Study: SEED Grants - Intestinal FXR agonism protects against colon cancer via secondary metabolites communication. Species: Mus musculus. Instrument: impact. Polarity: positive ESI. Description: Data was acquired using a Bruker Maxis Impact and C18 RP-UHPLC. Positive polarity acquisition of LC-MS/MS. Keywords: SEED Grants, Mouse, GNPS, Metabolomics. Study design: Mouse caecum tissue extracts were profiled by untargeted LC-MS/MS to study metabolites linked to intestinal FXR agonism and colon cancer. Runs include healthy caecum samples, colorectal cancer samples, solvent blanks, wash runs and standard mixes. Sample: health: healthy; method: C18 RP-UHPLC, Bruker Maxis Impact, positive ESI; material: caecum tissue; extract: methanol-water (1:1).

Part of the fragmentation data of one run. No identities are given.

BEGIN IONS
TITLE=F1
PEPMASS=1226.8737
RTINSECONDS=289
818.5854 5
817.5812 7
409.2939 4
392.2871 5
391.2840 19
375.2799 4
374.2769 27
373.2733 100
357.2692 3
356.2661 20
355.2627 75
337.2520 6
END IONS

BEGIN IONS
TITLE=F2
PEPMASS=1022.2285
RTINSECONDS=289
817.5811 3
392.2885 4
391.2834 12
375.2800 4
374.2767 26
373.2731 100
357.2698 3
356.2665 26
355.2628 94
343.2629 2
337.2525 7
313.2151 3
159.1167 2
END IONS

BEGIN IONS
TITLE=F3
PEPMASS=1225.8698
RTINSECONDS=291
817.5818 4
392.2887 3
391.2829 14
375.2785 4
374.2773 23
373.2732 100
357.2686 3
356.2662 22
355.2622 82
338.2534 2
337.2505 8
END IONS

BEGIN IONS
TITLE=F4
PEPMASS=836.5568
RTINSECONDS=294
632.4053 3
465.2558 5
449.2842 4
447.2692 7
432.2793 12
431.2752 100
431.2102 3
430.2640 18
429.2590 57
427.2480 4
425.3033 3
424.3026 3
408.2813 4
392.2877 3
391.2806 5
390.2700 4
389.2661 10
374.2754 12
373.2723 23
372.2617 7
371.2590 8
356.2655 11
355.2636 33
354.2484 4
353.2465 6
337.2523 5
335.2338 4
147.1148 3
END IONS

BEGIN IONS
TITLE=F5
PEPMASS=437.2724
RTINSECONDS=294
422.2887 100
412.2186 30
367.2206 38
356.2652 37
355.2599 47
295.2306 33
292.2291 30
287.1551 37
271.2045 41
257.1398 34
255.1757 31
247.0913 40
246.1567 33
240.1858 39
239.1782 30
236.1952 41
217.1535 39
199.1473 41
197.1302 35
193.1196 34
185.0724 32
170.0897 41
165.1243 31
161.1292 32
153.0557 57
135.1170 83
133.0997 58
105.0712 31
END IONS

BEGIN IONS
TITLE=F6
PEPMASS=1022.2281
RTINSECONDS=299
818.5844 3
817.5825 6
393.2905 2
392.2870 18
391.2835 63
375.2793 4
374.2768 27
373.2729 100
357.2693 2
356.2664 20
355.2623 77
338.2554 2
337.2522 9
159.1170 3
END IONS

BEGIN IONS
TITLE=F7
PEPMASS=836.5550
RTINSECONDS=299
633.9208 3
633.4144 10
632.9120 23
632.4105 32
449.2864 4
432.2781 13
431.2765 100
427.3241 2
426.3202 9
407.2796 5
392.2866 3
391.2836 9
390.2738 3
389.2677 7
374.2774 9
373.2730 31
372.2614 2
371.2567 6
356.2659 9
355.2619 32
354.2497 3
353.2470 8
337.2527 2
335.2362 2
END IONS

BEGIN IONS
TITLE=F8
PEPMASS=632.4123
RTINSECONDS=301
632.4124 100
615.4169 11
605.3844 14
502.3337 20
483.2643 16
475.2655 10
465.2534 55
448.2456 18
447.2422 20
430.2503 14
429.2294 21
428.2713 16
410.2521 17
373.2700 34
356.2616 17
355.2609 94
337.2508 53
322.1249 11
299.1614 16
294.1806 11
259.1706 28
211.1482 10
211.0768 12
191.1484 11
189.1266 11
159.1186 20
151.0779 13
147.1189 10
END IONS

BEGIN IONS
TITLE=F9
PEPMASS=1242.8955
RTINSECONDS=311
819.5872 4
818.5854 14
817.5814 29
800.5754 3
799.5715 6
431.2764 4
427.3238 9
426.3207 36
392.2872 3
391.2838 11
375.2792 3
374.2767 25
373.2732 100
356.2654 3
355.2626 12
END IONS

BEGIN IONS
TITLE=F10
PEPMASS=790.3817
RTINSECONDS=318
719.9631 9
630.3334 9
520.3288 10
463.2629 13
458.3340 11
456.3097 25
455.2757 10
437.2502 9
435.2863 11
431.2884 11
416.3221 11
410.1600 21
409.1603 100
407.2395 19
403.2412 21
401.2248 17
377.2274 15
371.2592 9
357.2727 13
353.2514 11
347.1711 12
319.2303 10
303.2317 10
285.2226 9
267.1219 11
197.1292 13
183.1079 11
129.1011 13
END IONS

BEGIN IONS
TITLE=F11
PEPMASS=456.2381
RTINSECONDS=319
185.1074 2
184.1055 11
183.1024 100
182.0956 6
145.1036 2
END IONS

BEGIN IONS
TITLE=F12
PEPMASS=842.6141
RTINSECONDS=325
451.3231 2
450.3207 9
433.3147 4
432.3105 14
431.2760 3
416.3056 3
415.3031 24
414.2998 100
357.2793 3
340.2716 2
339.2679 11
321.2573 3
215.1789 2
END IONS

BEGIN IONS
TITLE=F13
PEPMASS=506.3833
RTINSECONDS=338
490.2655 15
488.3723 15
471.3636 26
470.3648 63
357.2762 17
340.2703 23
339.2676 100
321.2574 66
229.1580 12
215.1784 17
214.1428 15
213.1651 14
211.1464 20
203.1418 18
201.1620 25
199.1482 15
189.1619 19
187.1476 12
185.1304 13
177.1267 17
175.1474 32
161.1337 21
159.1185 20
147.1179 15
145.1001 16
135.1169 15
132.1027 55
121.1004 16
END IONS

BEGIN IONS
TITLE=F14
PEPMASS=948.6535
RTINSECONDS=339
557.3646 6
556.3635 16
540.3604 2
539.3555 11
538.3529 28
522.3494 8
521.3453 40
520.3417 100
340.2714 3
339.2681 15
321.2580 4
183.0851 2
182.0809 21
END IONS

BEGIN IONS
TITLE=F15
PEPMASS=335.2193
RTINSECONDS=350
335.2217 100
307.1141 5
294.2412 7
278.1219 5
277.2371 8
276.2391 6
273.2245 5
268.0874 5
231.0894 5
229.0737 6
221.1229 5
181.1443 6
179.1399 5
161.1358 7
159.1170 8
155.0872 7
149.0928 7
147.1162 10
136.1280 5
135.0823 6
133.1025 5
131.0860 9
121.1026 8
117.0645 6
115.0569 9
110.1062 5
109.0890 5
93.0730 15
END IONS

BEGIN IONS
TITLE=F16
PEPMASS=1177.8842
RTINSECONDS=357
787.5986 6
786.5957 21
785.5928 30
768.5852 4
767.5817 8
393.2994 5
376.2922 11
375.2890 44
359.2849 7
358.2818 59
357.2792 100
340.2716 3
339.2679 12
END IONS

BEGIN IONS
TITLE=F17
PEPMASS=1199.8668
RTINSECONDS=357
809.5815 2
808.5774 9
807.5738 19
434.2955 6
433.2919 24
417.2881 4
416.2847 25
415.2814 100
END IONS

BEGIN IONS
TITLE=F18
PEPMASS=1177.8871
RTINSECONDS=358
787.5987 8
786.5957 25
785.5931 32
768.5853 6
767.5817 12
393.2992 8
376.2924 17
375.2890 64
359.2849 11
358.2820 87
357.2794 100
340.2711 6
339.2679 26
321.2575 4
243.2106 4
229.1948 2
215.1792 3
195.1379 4
END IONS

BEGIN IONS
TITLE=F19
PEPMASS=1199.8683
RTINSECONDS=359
809.5806 2
808.5768 8
807.5743 18
434.2963 7
433.2927 25
417.2877 3
416.2849 24
415.2816 100
414.2689 3
413.2661 10
END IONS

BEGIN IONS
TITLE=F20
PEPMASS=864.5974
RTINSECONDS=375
531.3557 6
530.3719 8
530.2864 9
529.3649 33
528.3650 100
528.2886 6
527.3504 30
527.2997 10
527.2400 6
526.3459 37
525.3177 9
506.2950 8
504.3462 12
503.3325 6
501.3543 9
489.3535 6
487.3267 6
486.3533 9
483.2963 8
465.3115 6
401.2736 6
361.2307 17
359.2166 8
343.1647 6
339.2701 6
245.0910 6
129.1056 6
120.0807 7
END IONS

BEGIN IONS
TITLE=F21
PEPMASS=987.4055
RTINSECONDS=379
987.4038 100
973.4634 4
883.3508 7
711.3029 3
651.2834 3
625.2513 8
539.2101 6
533.3002 3
530.2874 3
522.3547 9
520.3447 10
520.2549 3
506.3013 4
472.2274 3
463.2415 3
453.1672 7
404.2242 3
385.3446 3
357.1808 3
345.7192 3
344.1956 3
328.1602 3
260.1246 3
214.0060 3
189.1306 3
155.0649 4
136.0798 3
120.0796 4
END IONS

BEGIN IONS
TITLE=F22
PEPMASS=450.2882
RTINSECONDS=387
448.3773 6
448.3297 4
386.3034 4
328.2748 4
327.2717 21
326.2688 100
308.2639 4
283.2112 3
280.2625 29
252.2671 7
239.2354 16
190.1311 5
189.1276 17
176.1174 4
175.1112 10
150.0987 4
149.0951 17
143.0886 3
135.1174 4
135.0796 9
132.9609 3
119.0832 3
109.1024 6
107.0490 4
95.0853 7
93.0710 4
88.0406 6
81.0738 4
END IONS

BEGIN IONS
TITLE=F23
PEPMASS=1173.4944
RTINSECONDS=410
1173.4935 100
1070.4434 2
1001.4450 2
984.3913 2
811.3447 1
797.3172 2
744.3210 1
743.3098 2
711.2915 4
657.2666 2
625.2377 3
571.2303 2
553.2308 2
539.2119 3
471.1888 2
455.2039 2
453.1837 4
446.2146 1
381.1489 1
367.1368 2
362.1411 2
286.2690 1
273.1399 2
259.1146 3
242.1127 2
241.1078 4
169.0865 2
155.0715 4
END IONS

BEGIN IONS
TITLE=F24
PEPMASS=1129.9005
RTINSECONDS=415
361.3004 3
360.2973 25
359.2938 100
342.2874 4
341.2834 15
323.2732 5
263.2002 3
249.1843 3
245.2264 3
223.1689 3
209.1532 3
195.1383 3
191.1792 2
177.1638 3
163.1476 3
149.1328 3
END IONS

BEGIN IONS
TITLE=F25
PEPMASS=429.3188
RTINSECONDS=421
429.3179 78
427.3317 10
413.3418 3
382.3226 2
366.3007 3
337.2764 3
324.3285 6
297.2786 2
283.2426 2
280.2860 3
279.2835 3
270.2841 2
253.2023 3
253.1081 2
241.1644 2
218.1362 3
203.1782 3
189.1357 3
159.1118 3
156.1338 3
150.0995 16
149.0958 100
145.0985 3
144.0866 2
135.1133 3
125.1015 2
115.0362 14
107.0799 2
END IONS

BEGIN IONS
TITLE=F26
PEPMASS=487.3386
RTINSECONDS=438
487.3388 100
485.3214 57
484.3063 7
469.3229 11
343.2250 5
333.0934 5
322.2812 25
321.2764 98
267.0534 6
261.1781 6
253.1912 6
251.1803 6
235.1304 6
205.0485 7
205.0197 6
197.1168 14
191.0036 6
189.1253 18
189.0071 6
188.0420 15
187.1457 5
187.0366 69
165.1632 5
163.1134 7
163.0730 14
149.1305 7
133.0646 8
131.0945 5
END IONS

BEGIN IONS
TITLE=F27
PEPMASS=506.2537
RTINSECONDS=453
279.2295 2
250.1175 6
249.1122 37
229.0863 3
219.1717 3
215.0215 2
177.9851 2
159.0796 4
157.0995 2
149.0956 2
147.1128 2
143.0822 2
123.0799 2
121.0659 10
119.0504 17
111.0439 4
106.0765 6
105.1050 4
105.0705 100
103.0574 6
99.0455 2
83.0501 4
END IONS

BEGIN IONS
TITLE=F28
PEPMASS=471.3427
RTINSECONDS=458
471.3437 100
468.3076 1
415.3521 1
399.1937 1
397.2318 2
340.1848 1
323.2834 2
322.2809 9
321.2757 33
309.2854 2
297.1118 1
270.1471 1
266.2550 2
240.2879 2
240.2692 2
220.0903 1
213.0889 2
183.1003 3
182.0803 1
172.0509 1
166.0852 1
165.0521 2
158.0614 3
151.0750 1
135.1207 1
133.1038 3
117.0714 1
109.0985 1
END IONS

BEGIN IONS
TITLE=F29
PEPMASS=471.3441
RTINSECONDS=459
471.3438 100
454.3295 4
437.3429 5
389.0247 3
322.2776 11
321.2754 59
311.1967 3
297.1170 4
295.0933 4
294.1078 3
281.1060 3
277.0890 4
245.1938 3
235.1085 3
231.1343 3
219.1378 4
203.0218 4
202.1734 3
201.9899 4
187.1495 5
183.1093 4
181.0182 4
166.0980 3
151.0722 5
143.0891 3
136.0762 4
123.1211 3
119.0892 3
END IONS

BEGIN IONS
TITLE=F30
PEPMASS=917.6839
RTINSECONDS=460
917.6846 11
489.3550 3
487.3419 4
472.3474 8
471.3399 36
470.3358 100
321.2775 5
277.2203 3
155.0721 2
END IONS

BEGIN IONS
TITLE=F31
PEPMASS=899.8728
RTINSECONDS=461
899.8702 100
883.3604 12
847.3410 9
811.3525 13
770.8009 7
725.3013 7
712.2791 9
711.7822 6
639.2605 10
626.2499 8
625.2510 6
571.2394 9
557.2221 9
539.2106 17
485.2041 8
471.1874 12
457.3635 6
454.1813 6
453.1738 27
399.1640 10
385.1504 8
381.1550 12
368.1311 9
367.1393 24
281.0961 29
195.0632 7
155.0701 16
118.0890 7
END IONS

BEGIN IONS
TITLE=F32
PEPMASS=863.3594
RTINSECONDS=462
863.3582 100
861.5766 9
811.3398 8
795.7656 8
777.3149 8
725.2977 8
719.3088 8
711.2912 8
625.2385 8
585.2515 9
573.1796 7
567.2413 9
557.2165 9
553.2278 9
539.2026 14
485.1910 11
468.2005 11
467.1999 18
459.3534 7
458.3687 7
457.3663 14
453.1787 23
399.1649 13
381.1494 24
367.1347 26
281.1004 41
213.0715 8
155.0706 18
END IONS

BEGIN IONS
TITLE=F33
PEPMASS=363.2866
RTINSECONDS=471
229.0346 24
223.0254 26
213.0158 23
211.0248 32
209.0138 25
203.0004 28
201.0070 34
193.0005 25
191.0012 39
189.0060 69
185.0088 52
181.0155 26
179.0143 26
177.0211 33
174.9902 51
170.9971 32
169.0149 44
168.9929 38
167.0004 71
157.0140 33
155.0002 38
153.9926 42
149.0104 30
143.0002 29
142.9810 28
140.9853 100
131.0003 48
122.9745 24
END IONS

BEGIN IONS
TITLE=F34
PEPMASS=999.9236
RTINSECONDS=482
999.9240 100
904.8860 3
861.8721 4
811.3333 4
725.3007 6
712.2882 4
639.2569 7
625.2452 6
571.2385 5
554.2261 3
553.2242 9
539.2070 7
485.1972 5
471.1826 3
467.1896 8
454.1703 3
453.1753 10
399.1637 5
381.1501 11
367.1367 11
295.1153 6
281.1000 8
259.1158 4
241.1063 3
195.0610 3
169.0851 4
156.0719 4
155.0703 10
END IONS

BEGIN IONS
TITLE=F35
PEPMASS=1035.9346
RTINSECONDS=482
1035.9342 100
992.4133 6
897.8818 5
797.3145 5
725.3062 5
711.2851 7
639.2499 6
626.2416 7
625.2480 14
614.4395 5
573.3932 6
553.2184 6
540.2150 7
539.2091 12
485.2019 9
471.1911 5
467.1907 7
454.1760 7
453.1734 18
368.1478 5
367.1361 11
353.1163 6
327.1443 6
295.1142 7
281.1037 19
173.0817 7
169.0864 18
155.0687 20
END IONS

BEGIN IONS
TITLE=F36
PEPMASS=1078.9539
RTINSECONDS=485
1078.9542 100
983.4160 4
897.3696 4
811.3380 3
797.3198 3
743.3091 2
725.3084 5
712.2965 2
711.2791 6
643.2589 3
640.2715 3
639.2592 6
625.2503 5
571.2363 3
557.2176 3
553.2308 5
539.2079 10
485.1972 5
471.1852 3
467.1887 6
453.1748 11
381.1529 6
367.1364 13
281.0988 10
241.1069 4
169.0873 4
156.0722 4
155.0705 26
END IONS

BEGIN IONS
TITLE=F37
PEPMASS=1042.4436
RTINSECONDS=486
1042.4407 100
913.3875 2
897.3774 3
725.3015 4
640.2603 3
639.2620 6
625.2495 5
571.2352 6
567.2385 3
557.2192 4
553.2267 8
539.2101 9
485.2014 4
471.1884 4
468.1910 3
467.1841 10
453.1768 10
399.1668 3
381.1503 6
367.1374 8
313.1227 3
295.1169 3
281.1003 8
259.1164 3
241.1078 5
173.0816 3
169.0855 5
155.0710 19
END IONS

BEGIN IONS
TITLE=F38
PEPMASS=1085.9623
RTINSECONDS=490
1085.9625 100
983.4212 2
897.3793 3
811.3350 5
797.3189 2
725.3036 6
657.2736 3
640.2674 2
639.2632 5
625.2541 4
571.2335 4
557.2252 4
553.2243 5
540.2164 3
539.2081 5
485.1965 3
467.1896 7
453.1729 6
381.1518 7
367.1376 6
295.1141 4
281.0979 7
259.1161 3
255.1249 2
241.1095 4
173.0808 3
169.0860 2
155.0712 17
END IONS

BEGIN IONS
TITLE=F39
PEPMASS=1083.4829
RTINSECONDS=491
1083.4917 10
897.3641 8
811.3400 10
711.2798 8
657.2695 7
653.2748 7
639.2647 12
625.2458 15
585.2530 7
553.2237 7
539.2068 24
471.1783 8
468.1951 7
467.1897 15
453.1774 18
413.1870 7
381.1505 15
367.1355 22
345.1555 14
295.1168 9
281.1016 21
259.1202 12
255.1234 7
241.1041 26
173.0807 11
170.0893 8
169.0874 24
155.0702 100
END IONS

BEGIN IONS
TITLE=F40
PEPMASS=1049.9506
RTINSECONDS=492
1049.9486 100
920.4213 5
825.3537 6
811.3376 6
797.3176 5
757.3235 7
725.2883 5
639.2689 6
625.2509 9
613.4356 5
585.2606 5
571.2343 10
554.2289 6
553.2197 8
539.2087 7
499.2150 7
485.1911 5
467.1811 14
399.1657 5
395.1680 5
381.1616 6
367.1442 8
313.1202 6
295.1163 10
281.0992 5
259.1131 5
169.0877 9
155.0701 13
END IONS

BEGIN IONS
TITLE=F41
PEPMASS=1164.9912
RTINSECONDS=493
1164.9921 100
897.3770 3
811.3474 3
797.3153 3
725.2958 3
711.2872 6
643.2512 4
639.2611 3
625.2475 7
557.2203 3
553.2280 5
540.2167 3
539.2090 11
485.1981 4
471.1889 5
467.1870 8
453.1740 12
385.1475 3
381.1522 3
368.1358 3
367.1348 9
327.1453 3
281.0977 8
255.1226 4
241.1086 5
169.0858 8
156.0736 3
155.0701 23
END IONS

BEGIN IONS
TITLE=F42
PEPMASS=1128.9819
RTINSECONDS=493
1128.9797 100
983.4110 2
811.3387 3
729.2943 2
725.3010 5
711.2810 3
657.2731 2
639.2625 5
625.2441 3
571.2344 3
557.2192 3
553.2257 7
539.2059 5
467.1846 5
453.1697 4
385.1507 2
381.1516 6
367.1359 4
345.1515 2
327.1429 3
295.1131 2
281.0977 3
259.1169 3
255.1246 2
241.1053 4
173.0800 2
169.0854 4
155.0704 15
END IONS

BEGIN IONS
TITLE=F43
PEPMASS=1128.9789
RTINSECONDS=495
1128.9781 100
1069.4436 4
1015.4509 4
739.3171 4
712.2992 4
711.2867 4
671.2774 4
657.2812 5
625.2445 6
585.2456 6
571.2380 5
553.2200 4
540.2153 4
539.2055 8
467.1962 5
453.1705 8
432.2012 5
367.1404 11
341.1614 4
327.1462 6
313.1234 4
279.2348 4
259.1195 9
255.1212 7
173.0813 6
169.0860 19
156.0749 7
155.0696 38
END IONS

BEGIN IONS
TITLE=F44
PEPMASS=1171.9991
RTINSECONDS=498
1172.0009 100
1169.5159 4
929.4022 3
897.3713 4
883.3632 3
811.3381 5
797.3237 6
725.3021 4
625.2501 4
611.2241 3
571.2422 3
553.2160 3
539.2155 6
499.2170 3
485.2007 5
468.1976 4
467.1841 7
453.1761 7
399.1642 6
367.1348 8
345.1553 4
281.0968 6
259.1201 3
242.1067 3
241.1062 10
173.0814 4
169.0851 4
155.0700 29
END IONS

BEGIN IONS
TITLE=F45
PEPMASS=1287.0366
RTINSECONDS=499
1287.0337 100
1284.5483 4
1141.4683 3
1055.4335 3
969.4014 3
883.3521 4
797.3148 4
729.3006 4
725.3057 3
711.2816 9
643.2677 4
626.2396 3
625.2488 6
557.2249 6
539.2129 9
471.1792 5
453.1754 6
413.1860 4
367.1358 10
345.1537 5
327.1440 5
281.0973 5
259.1260 5
255.1209 3
241.1060 13
173.0807 5
156.0764 4
155.0707 48
END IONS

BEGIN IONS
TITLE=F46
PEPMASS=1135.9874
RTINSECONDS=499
1135.9871 100
911.3722 2
897.3611 3
811.3309 3
726.3065 3
725.3011 7
711.2809 2
657.2811 3
653.2731 6
639.2621 5
625.2447 2
567.2403 3
554.2270 2
553.2224 7
539.2160 3
485.2014 3
481.2074 2
467.1858 5
453.1777 4
385.1527 3
381.1513 4
367.1335 8
295.1172 3
281.0991 5
241.1077 3
173.0807 4
169.0858 6
155.0698 15
END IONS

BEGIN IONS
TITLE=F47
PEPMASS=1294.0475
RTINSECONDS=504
1294.0486 100
1292.0579 9
1187.5704 5
1136.9789 5
883.3608 13
811.3379 7
797.3334 9
711.2844 5
639.2628 9
625.2375 8
611.2404 11
605.3506 6
557.2137 7
539.2082 6
525.1949 6
499.2161 7
453.1750 18
431.2065 6
367.1353 11
355.1768 12
341.1801 5
259.1155 21
241.1131 18
227.0954 5
174.0830 5
173.0813 8
169.0841 9
155.0704 34
END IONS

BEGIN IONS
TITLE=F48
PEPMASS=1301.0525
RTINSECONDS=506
1301.0565 100
1299.0710 3
1155.4904 3
983.4058 3
897.3838 3
811.3301 4
725.2984 5
657.2809 3
639.2704 6
625.2485 6
571.2309 4
553.2341 3
539.2084 6
467.1858 3
453.1672 6
381.1561 6
367.1327 5
359.1667 3
345.1528 3
327.1447 4
295.1175 2
281.0998 3
259.1164 6
255.1203 4
241.1065 9
169.0876 8
156.0759 3
155.0700 29
END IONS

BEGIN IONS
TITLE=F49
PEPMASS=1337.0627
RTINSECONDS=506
1337.0654 100
1284.5580 6
1173.4769 6
1112.4495 7
811.3371 6
743.3057 8
711.2784 7
643.2655 8
627.2526 6
626.2531 8
625.2454 10
561.5781 7
539.2116 12
499.2186 7
472.1796 6
453.1738 12
441.1750 7
427.1948 7
328.1523 6
281.0975 16
241.1093 17
196.0627 6
177.1080 6
173.0790 24
169.0874 23
156.0780 7
155.0715 49
118.0874 7
END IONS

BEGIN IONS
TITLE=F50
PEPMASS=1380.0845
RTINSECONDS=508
1380.0804 100
1069.4515 4
897.3676 6
798.3075 4
797.3213 4
643.2627 4
625.2527 3
571.2402 5
558.2261 3
557.2180 6
539.2102 9
471.1818 4
467.1855 6
453.1692 8
413.1822 4
385.1464 4
367.1339 6
345.1577 7
327.1426 7
259.1133 6
255.1226 7
242.1096 8
241.1058 16
173.0808 3
169.0875 9
156.0742 6
155.0704 38
83.0542 3
END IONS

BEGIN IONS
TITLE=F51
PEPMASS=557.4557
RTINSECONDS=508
557.4529 100
555.4022 72
539.4453 8
499.3474 8
373.3223 9
359.2946 10
357.2802 11
333.2801 9
305.2502 16
299.0582 9
293.2413 11
279.2358 13
277.2121 14
229.1920 11
223.1706 10
215.1806 11
211.1406 12
205.1577 9
203.1766 12
191.1776 9
187.1471 21
173.1357 17
163.1504 14
161.1301 11
159.1183 19
147.1159 11
133.0986 20
119.0845 9
END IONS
